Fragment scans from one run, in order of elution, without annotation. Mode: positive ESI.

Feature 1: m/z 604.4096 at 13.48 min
83.0460:71; 89.0542:121; 117.0543:114; 147.0756:114; 158.9633:91; 165.0915:149; 177.1074:119; 195.1192:91; 209.1134:121; 233.1883:318; 261.0543:71; 261.2285:68; 273.1841:76; 277.2299:68; 304.1920:66; 348.2235:76; 353.2208:73; 365.2755:78; 492.2917:86; 522.3136:73; 537.3359:184; 538.3583:86; 587.3547:68; 591.3466:68; 601.3310:86; 601.4809:83; 602.3467:108; 604.4083:999

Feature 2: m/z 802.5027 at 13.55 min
233.1820:24; 246.1115:30; 271.1536:21; 278.2192:17; 287.1447:31; 375.1987:33; 523.2814:22; 551.3069:20; 669.4209:49; 670.4246:19; 729.4094:20; 781.5112:24; 798.5487:90; 799.5607:65; 800.5533:19; 802.5021:999

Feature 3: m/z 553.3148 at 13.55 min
85.9961:25; 90.9703:55; 132.1031:21; 158.9631:19; 187.0024:36; 193.0405:19; 220.9498:17; 229.0646:19; 254.1488:24; 300.0898:35; 322.1215:23; 375.1802:26; 383.0737:22; 384.7896:34; 384.8369:18; 405.2614:27; 422.2073:22; 464.7350:30; 494.2956:19; 508.2580:20; 549.3230:24; 550.6472:142; 551.0321:23; 551.3247:308; 551.5760:18; 551.6227:33; 551.7783:23; 553.3179:999

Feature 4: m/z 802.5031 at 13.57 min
121.0647:14; 133.0827:23; 199.0902:22; 215.0900:13; 233.2008:16; 243.1225:24; 259.1209:14; 271.1561:19; 287.1462:21; 303.1422:22; 331.1657:16; 375.1994:25; 391.1894:17; 435.2294:18; 463.2477:18; 479.2427:19; 523.3124:13; 551.3049:31; 552.3091:17; 567.2869:12; 669.4158:61; 670.4164:12; 729.4071:12; 743.3903:12; 798.5458:74; 799.5423:50; 802.5012:999

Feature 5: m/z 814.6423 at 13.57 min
89.0562:21; 111.0759:27; 121.0568:22; 131.0809:24; 149.1283:22; 209.1390:22; 233.1860:70; 234.1913:22; 237.2257:24; 277.2169:86; 283.2643:999; 284.2639:221; 285.2669:52; 411.1401:24; 460.7862:22; 521.2601:36; 578.8461:26; 585.4247:26; 626.3979:38; 628.8716:30; 648.0927:25; 648.8712:22; 657.8325:22; 747.3023:27; 754.5112:25; 757.4764:80; 758.4915:37; 814.6414:746

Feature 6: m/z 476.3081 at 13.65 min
89.0574:505; 113.1255:404; 121.0621:482; 133.0840:993; 161.1118:214; 165.0903:280; 177.1118:809; 178.1159:369; 188.0988:505; 215.0874:202; 232.1457:244; 233.1859:274; 248.1334:369; 259.1931:256; 277.2200:232; 283.1822:333; 304.1912:280; 348.2418:232; 401.7543:232; 408.7424:297; 411.2295:654; 420.2440:274; 451.2332:333; 459.2734:624; 460.2917:250; 467.2902:333; 473.3465:476; 476.3117:999

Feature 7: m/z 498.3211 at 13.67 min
87.0400:21; 89.0550:67; 121.0595:23; 122.0650:27; 133.0848:56; 147.0746:26; 158.9624:21; 165.0953:27; 166.0833:35; 177.1106:55; 219.1193:20; 223.1255:23; 232.1261:29; 233.1891:33; 254.1407:21; 277.2165:26; 320.1873:21; 348.1999:21; 407.2208:30; 430.7628:35; 433.2414:60; 433.7378:64; 487.3358:33; 489.3044:48; 494.3170:84; 495.2437:46; 495.3208:999; 496.3251:313

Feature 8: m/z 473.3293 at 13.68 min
80.9449:269; 89.0538:566; 90.9717:169; 121.0622:392; 133.0838:999; 144.0757:155; 149.0920:164; 165.0878:338; 177.1110:474; 210.1151:182; 277.2144:461; 278.2209:160; 305.8477:164; 315.1790:169; 321.2479:205; 326.2088:205; 359.2031:356; 368.2538:192; 407.2089:173; 408.7639:214; 409.2513:269; 411.2379:315; 412.2159:173; 459.2803:406; 467.2922:365; 471.2515:164; 471.3495:310; 473.3336:370

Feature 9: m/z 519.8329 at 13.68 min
89.0556:841; 99.0342:259; 131.0756:360; 133.0823:974; 146.0908:266; 154.0982:215; 165.0878:291; 166.0901:367; 177.1071:297; 188.1151:234; 190.9080:196; 243.1542:291; 262.1382:253; 276.1651:221; 277.2142:272; 290.8269:259; 303.2330:196; 323.0136:196; 452.2446:240; 453.2793:285; 455.2509:202; 455.3018:196; 503.2987:765; 509.3456:329; 509.8521:196; 511.3218:253; 517.3532:417; 519.8290:999

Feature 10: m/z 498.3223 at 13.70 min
87.0410:29; 89.0560:23; 113.1321:29; 121.0635:26; 166.0875:32; 171.0643:39; 175.0957:25; 188.1072:32; 199.1230:29; 201.1015:24; 221.1315:24; 226.9530:25; 240.1514:29; 254.1554:31; 255.0576:23; 304.1981:25; 427.3110:25; 430.7437:31; 433.2399:27; 481.2512:28; 487.3410:32; 489.8087:28; 494.3110:39; 495.2663:48; 495.3197:999; 495.3796:27; 496.3271:376; 498.3275:27

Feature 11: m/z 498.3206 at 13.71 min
89.0541:56; 165.0965:22; 277.2243:21; 298.1731:40; 315.1791:21; 346.2434:22; 363.1802:43; 383.1996:23; 433.2405:60; 433.7495:36; 489.3040:28; 489.7984:26; 495.3233:999; 496.3243:165

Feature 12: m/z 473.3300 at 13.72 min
89.0550:999; 121.0969:168; 133.0830:450; 147.0788:247; 150.1070:237; 177.1124:732; 201.8626:213; 221.1140:158; 221.1375:218; 233.1900:173; 255.1733:183; 277.2122:272; 282.1783:198; 293.2052:173; 315.1713:158; 321.2507:178; 355.2279:153; 359.2155:366; 360.2023:247; 363.1709:193; 371.2271:252; 407.2115:213; 410.2524:287; 411.2270:480; 459.2755:252; 464.8223:213; 471.3385:766; 473.3354:400

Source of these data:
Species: Citrus sinensis
Mass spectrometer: maXis 4G
Study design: Leaf tissues from one branch of a Bridal Sachet sweet orange plant were sampled for a 3D leaf metabolite mapping experiment. Healthy and HLB (citrus greening)-infected plants were sampled.
Sample: extract: ethanol (100%); material: leaf
Data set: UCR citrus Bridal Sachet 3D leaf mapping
